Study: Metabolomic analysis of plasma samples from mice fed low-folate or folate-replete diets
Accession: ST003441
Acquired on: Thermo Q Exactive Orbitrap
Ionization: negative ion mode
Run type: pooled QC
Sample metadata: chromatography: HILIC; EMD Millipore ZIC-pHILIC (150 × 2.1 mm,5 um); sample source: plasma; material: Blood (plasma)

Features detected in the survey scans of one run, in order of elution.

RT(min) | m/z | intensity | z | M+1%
17.38 | 178.935 | 4.5e4 | - | -
17.38 | 224.916 | 3.9e4 | - | -
17.40 | 204.914 | 1.4e5 | - | -
17.44 | 354.880 | 5.1e4 | - | -
17.46 | 222.916 | 1.4e5 | - | -
17.48 | 123.902 | 1.8e5 | - | -
17.48 | 154.960 | 7.4e4 | - | -
17.48 | 376.862 | 5.7e4 | 1 | 16
17.52 | 262.908 | 9.4e4 | - | -
17.54 | 312.012 | 7.8e4 | - | -
17.54 | 436.829 | 3.8e4 | 1 | 45
17.56 | 312.903 | 4.0e4 | - | -
17.58 | 140.979 | 2.3e5 | - | -
17.58 | 244.906 | 1.3e5 | - | -
17.58 | 246.930 | 9.3e4 | - | -
17.60 | 310.878 | 1.2e5 | - | -
17.60 | 350.871 | 9.7e4 | - | -
17.60 | 328.880 | 7.6e4 | - | -
17.60 | 394.852 | 4.9e4 | - | -
17.60 | 429.840 | 4.0e4 | - | -
17.62 | 122.968 | 4.6e5 | - | -
17.62 | 169.099 | 1.2e5 | 1 | 11
17.62 | 416.843 | 9.2e4 | - | -
17.62 | 291.896 | 5.7e4 | - | -
17.62 | 417.977 | 4.3e4 | - | -
17.64 | 456.836 | 6.0e4 | - | -
17.64 | 397.860 | 5.8e4 | - | -
17.64 | 434.858 | 5.6e4 | - | -
17.64 | 344.878 | 5.6e4 | - | -
17.64 | 540.822 | 5.6e4 | - | -
17.64 | 840.706 | 4.8e4 | - | -
17.64 | 364.874 | 4.5e4 | - | -
17.64 | 311.892 | 4.0e4 | - | -
17.64 | 474.849 | 3.8e4 | - | -
17.64 | 522.807 | 3.8e4 | - | -
17.64 | 355.874 | 3.6e4 | - | -
17.66 | 384.877 | 1.2e5 | - | -
17.66 | 125.900 | 8.0e4 | - | -
17.66 | 417.862 | 7.3e4 | - | -
17.66 | 373.886 | 5.5e4 | - | -
17.66 | 351.891 | 5.3e4 | - | -
17.66 | 336.890 | 5.2e4 | - | -
17.66 | 331.895 | 5.0e4 | - | -
17.66 | 408.856 | 4.8e4 | - | -
17.66 | 450.843 | 4.6e4 | - | -
17.66 | 356.886 | 4.3e4 | - | -
17.66 | 640.783 | 4.3e4 | - | -
17.66 | 375.870 | 3.9e4 | - | -
17.66 | 646.788 | 3.8e4 | - | -
17.66 | 495.836 | 3.8e4 | - | -
17.66 | 523.821 | 3.6e4 | - | -
17.68 | 123.902 | 2.5e5 | - | -
17.68 | 852.718 | 5.1e4 | - | -
17.68 | 735.756 | 4.8e4 | - | -
17.68 | 576.806 | 4.0e4 | - | -
17.68 | 673.772 | 3.8e4 | - | -
17.70 | 788.741 | 4.8e4 | - | -
17.70 | 127.898 | 4.4e4 | - | -
17.70 | 746.749 | 4.3e4 | - | -
17.70 | 841.723 | 4.0e4 | - | -
17.70 | 682.773 | 3.6e4 | - | -
17.72 | 80.965 | 2.4e5 | - | -
17.72 | 754.088 | 2.0e5 | - | -
17.72 | 125.900 | 8.9e4 | - | -
17.72 | 825.064 | 5.2e4 | - | -
17.74 | 838.063 | 2.4e5 | - | -
17.74 | 860.053 | 2.0e5 | - | -
17.74 | 732.096 | 1.9e5 | - | -
17.74 | 873.717 | 7.9e4 | - | -
17.74 | 754.423 | 7.7e4 | - | -
17.74 | 878.714 | 5.0e4 | - | -
17.74 | 760.756 | 4.8e4 | - | -
17.76 | 789.409 | 2.2e5 | - | -
17.76 | 873.384 | 1.9e5 | - | -
17.76 | 944.028 | 7.9e4 | - | -
17.76 | 845.230 | 6.5e4 | - | -
17.76 | 898.211 | 6.4e4 | - | -
17.76 | 124.041 | 5.5e4 | - | -
17.78 | 772.749 | 6.6e4 | - | -
17.80 | 114.937 | 6.1e4 | - | -
17.80 | 790.077 | 6.0e4 | - | -
17.82 | 122.963 | 2.4e5 | - | -
17.82 | 803.074 | 7.4e4 | - | -
17.82 | 155.083 | 5.1e4 | - | -
17.83 | 143.108 | 3.9e5 | - | -
17.83 | 895.374 | 1.3e5 | - | -
17.83 | 696.774 | 8.3e4 | - | -
17.83 | 286.891 | 7.7e4 | - | -
17.83 | 180.971 | 7.5e4 | - | -
17.83 | 416.843 | 7.0e4 | - | -
17.85 | 897.709 | 3.4e5 | - | -
17.85 | 103.413 | 8.9e4 | - | -
17.85 | 79.865 | 8.8e4 | - | -
17.85 | 150.963 | 7.7e4 | - | -
17.87 | 228.944 | 4.2e5 | - | -
17.87 | 970.688 | 3.0e5 | - | -
17.87 | 508.837 | 2.9e5 | - | -
17.87 | 134.973 | 2.8e5 | - | -
17.87 | 548.830 | 2.4e5 | - | -
17.87 | 188.928 | 1.0e5 | - | -
17.87 | 120.973 | 9.4e4 | - | -
17.87 | 185.977 | 9.4e4 | - | -
17.89 | 526.829 | 4.5e5 | - | -
17.89 | 162.967 | 4.3e5 | - | -
17.89 | 908.712 | 3.4e5 | - | -
17.89 | 122.971 | 2.5e5 | - | -
17.89 | 739.262 | 2.4e5 | 2 | 56
17.89 | 162.951 | 2.0e5 | - | -
17.89 | 228.839 | 1.5e5 | - | -
17.89 | 792.245 | 1.5e5 | 2 | 54
17.89 | 845.230 | 1.5e5 | 2 | 88
17.89 | 580.314 | 1.5e5 | - | -
17.89 | 666.283 | 1.4e5 | 2 | 128
17.89 | 164.978 | 1.4e5 | - | -
17.89 | 246.899 | 1.3e5 | - | -
17.89 | 356.905 | 1.3e5 | - | -
17.89 | 156.955 | 1.2e5 | - | -
17.89 | 378.887 | 1.2e5 | - | -
17.89 | 100.002 | 1.0e5 | - | -
17.91 | 376.908 | 4.3e5 | - | -
17.91 | 758.760 | 3.7e5 | - | -
17.91 | 296.920 | 2.7e5 | - | -
17.91 | 91.640 | 2.2e5 | - | -
17.91 | 188.948 | 2.1e5 | - | -
17.91 | 683.444 | 1.9e5 | - | -
17.91 | 560.318 | 1.7e5 | 2 | 90
17.91 | 182.989 | 1.6e5 | - | -
17.91 | 825.231 | 1.3e5 | - | -
17.91 | 124.002 | 1.2e5 | - | -
17.91 | 306.922 | 1.1e5 | - | -
17.91 | 123.004 | 1.0e5 | - | -
17.91 | 82.973 | 1.0e5 | - | -
17.91 | 588.836 | 9.9e4 | - | -
17.91 | 468.856 | 9.9e4 | - | -
17.91 | 262.908 | 9.9e4 | - | -
17.91 | 102.990 | 9.0e4 | - | -
17.93 | 295.406 | 3.5e5 | - | -
17.93 | 877.714 | 3.4e5 | - | -
17.93 | 256.927 | 3.3e5 | - | -
17.93 | 686.281 | 1.8e5 | - | -
17.93 | 983.678 | 1.6e5 | - | -
17.93 | 79.865 | 1.5e5 | - | -
17.93 | 402.885 | 1.4e5 | - | -
17.93 | 454.353 | 1.4e5 | - | -
17.93 | 83.726 | 7.4e4 | - | -
17.93 | 100.219 | 6.1e4 | - | -
17.93 | 70.313 | 5.2e4 | - | -
17.95 | 864.724 | 4.1e5 | - | -
17.95 | 277.925 | 3.7e5 | - | -
17.95 | 171.961 | 2.9e5 | - | -
17.95 | 482.872 | 2.7e5 | - | -
17.95 | 802.742 | 2.3e5 | - | -
17.95 | 772.251 | 2.3e5 | - | -
17.95 | 719.267 | 2.0e5 | 2 | 136
17.95 | 237.933 | 2.0e5 | - | -
17.95 | 950.692 | 1.9e5 | - | -
17.95 | 343.897 | 1.7e5 | - | -
17.95 | 303.910 | 1.5e5 | - | -
17.95 | 103.414 | 9.9e4 | - | -
17.95 | 719.100 | 6.2e4 | - | -
17.97 | 190.956 | 3.3e5 | - | -
17.97 | 613.301 | 2.4e5 | - | -
17.97 | 633.297 | 2.1e5 | 2 | 110
17.97 | 162.905 | 1.8e5 | - | -
17.97 | 580.815 | 1.1e5 | - | -
17.97 | 692.786 | 1.1e5 | - | -
17.97 | 522.864 | 1.1e5 | - | -
17.97 | 389.878 | 9.5e4 | - | -
17.97 | 294.770 | 7.3e4 | - | -
17.97 | 183.984 | 6.9e4 | - | -
17.99 | 480.854 | 2.1e5 | - | -
17.99 | 686.782 | 1.5e5 | - | -
17.99 | 96.978 | 1.5e5 | - | -
17.99 | 372.894 | 1.2e5 | - | -
17.99 | 184.973 | 1.1e5 | - | -
17.99 | 162.972 | 1.1e5 | - | -
17.99 | 168.962 | 9.0e4 | - | -
17.99 | 143.072 | 7.1e4 | - | -
18.01 | 767.419 | 3.2e5 | - | -
18.01 | 124.972 | 2.7e5 | - | -
18.01 | 188.933 | 2.3e5 | - | -
18.01 | 362.892 | 1.8e5 | - | -
18.01 | 895.373 | 9.4e4 | - | -
18.01 | 186.972 | 6.4e4 | - | -
18.03 | 200.958 | 9.1e4 | - | -
18.03 | 163.994 | 4.9e4 | - | -
18.06 | 266.930 | 1.2e5 | - | -
18.06 | 312.012 | 7.7e4 | - | -
18.06 | 261.150 | 5.9e4 | - | -
18.08 | 966.017 | 8.0e4 | - | -
18.08 | 134.986 | 4.9e4 | - | -
18.10 | 732.096 | 1.3e5 | - | -
18.12 | 140.973 | 5.3e4 | - | -
18.14 | 783.758 | 1.2e5 | - | -
18.16 | 624.809 | 1.4e5 | - | -
18.16 | 914.722 | 9.0e4 | - | -
18.16 | 163.017 | 7.8e4 | - | -
18.16 | 571.826 | 6.4e4 | - | -
18.16 | 784.083 | 5.8e4 | - | -
18.16 | 123.005 | 4.9e4 | - | -
